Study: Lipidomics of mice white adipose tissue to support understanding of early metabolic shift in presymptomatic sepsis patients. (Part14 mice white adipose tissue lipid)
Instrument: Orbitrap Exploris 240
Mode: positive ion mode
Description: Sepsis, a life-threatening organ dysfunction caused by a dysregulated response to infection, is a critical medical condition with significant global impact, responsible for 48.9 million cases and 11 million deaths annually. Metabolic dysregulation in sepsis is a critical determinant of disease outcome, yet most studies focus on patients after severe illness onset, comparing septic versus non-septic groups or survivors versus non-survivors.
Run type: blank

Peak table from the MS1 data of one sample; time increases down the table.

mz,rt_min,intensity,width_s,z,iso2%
492.884,15.18,5.0e4,11,-,-
1082.308,15.19,1.5e5,5,-,-
720.538,15.19,1.5e5,23,-,-
789.079,15.19,8.5e4,3,-,-
663.167,15.19,8.5e4,9,-,-
535.335,15.19,7.5e4,48,-,-
436.400,15.19,7.1e4,80,-,-
848.629,15.19,6.8e4,9,-,-
584.438,15.19,5.7e4,14,-,-
1081.308,15.20,9.8e4,3,-,-
767.563,15.20,8.3e4,4,-,-
212.143,15.20,8.0e4,27,-,-
811.604,15.20,7.8e4,16,-,-
1014.252,15.20,7.8e4,18,-,-
1043.772,15.20,7.2e4,11,-,-
760.550,15.20,6.4e4,4,-,-
746.561,15.20,6.3e4,31,-,-
666.001,15.20,6.3e4,54,-,-
738.043,15.20,6.2e4,4,-,-
795.585,15.20,6.2e4,6,-,-
559.425,15.20,5.5e4,5,-,-
371.228,15.20,5.0e4,15,-,-
743.543,15.21,9.8e4,18,-,-
756.558,15.21,6.1e4,7,-,-
464.431,15.21,6.1e4,24,-,-
1101.316,15.21,5.9e4,5,-,-
480.426,15.21,5.8e4,13,-,-
615.455,15.22,7.8e4,13,-,-
875.986,15.22,7.7e4,18,-,-
864.638,15.22,6.8e4,11,-,-
687.506,15.22,6.8e4,11,-,-
453.398,15.22,5.8e4,9,-,-
549.918,15.22,5.7e4,9,-,-
936.822,15.23,1.6e5,9,1,-
941.779,15.23,1.2e5,6,-,-
993.889,15.23,7.9e4,7,-,-
675.508,15.23,7.6e4,9,-,-
798.594,15.23,6.7e4,24,-,-
875.319,15.23,6.1e4,9,-,-
949.693,15.24,6.7e4,4,-,-
775.066,15.24,6.5e4,9,-,-
643.820,15.24,6.3e4,9,-,-
710.519,15.24,5.3e4,5,-,-
571.430,15.24,5.2e4,14,-,-
628.195,15.25,8.7e4,14,-,-
823.603,15.25,7.2e4,5,-,-
585.443,15.25,6.9e4,25,-,-
992.884,15.25,6.4e4,11,-,-
551.345,15.25,6.0e4,5,-,-
964.854,15.25,5.9e4,7,-,-
780.573,15.27,9.7e4,13,-,-
801.587,15.27,6.7e4,22,-,-
908.792,15.27,6.6e4,11,-,-
786.577,15.27,6.4e4,11,-,-
670.242,15.27,6.1e4,23,-,-
732.447,15.27,5.5e4,5,-,-
1042.770,15.27,5.1e4,10,-,-
865.529,15.29,5.5e4,17,-,-
913.747,15.29,5.3e4,11,-,-
703.507,15.30,5.6e4,18,-,-
820.600,15.30,4.9e4,4,-,-
769.895,15.30,4.8e4,3,-,-
830.419,15.31,2.1e5,4,1,-
972.773,15.31,9.0e4,12,1,-
1062.782,15.31,5.2e4,5,-,-
814.447,15.31,5.1e4,3,-,-
817.277,15.31,5.0e4,5,-,-
977.725,15.32,8.6e4,10,-,-
835.616,15.32,7.0e4,7,-,-
733.577,15.33,7.5e4,7,-,-
666.683,15.33,5.6e4,20,-,-
226.180,15.33,5.2e4,9,-,-
717.600,15.34,1.7e5,10,1,-
754.693,15.34,7.8e4,10,-,-
710.703,15.34,6.3e4,9,-,-
768.709,15.35,1.7e5,9,1,-
740.713,15.36,7.8e4,5,-,-
863.634,15.36,5.3e4,13,-,-
803.589,15.38,6.7e4,31,-,-
300.202,15.38,5.4e4,45,-,-
808.592,15.38,4.8e4,5,-,-
587.868,15.39,6.5e4,48,-,-
1043.272,15.39,5.1e4,11,-,-
994.330,15.40,1.5e5,7,1,97
842.707,15.41,7.1e4,14,1,-
726.531,15.41,5.4e4,3,-,-
480.426,15.41,4.8e4,16,-,-
818.592,15.42,7.6e4,28,-,-
743.546,15.42,7.4e4,4,-,-
782.581,15.42,7.1e4,12,-,-
551.345,15.42,6.6e4,17,-,-
792.574,15.42,6.2e4,13,-,-
779.580,15.42,5.6e4,12,-,-
663.167,15.42,5.4e4,9,-,-
1041.634,15.42,5.1e4,14,-,-
840.626,15.43,6.6e4,15,-,-
796.582,15.43,6.0e4,20,-,-
682.515,15.43,5.4e4,7,-,-
733.544,15.43,5.3e4,9,-,-
579.362,15.43,5.2e4,22,-,-
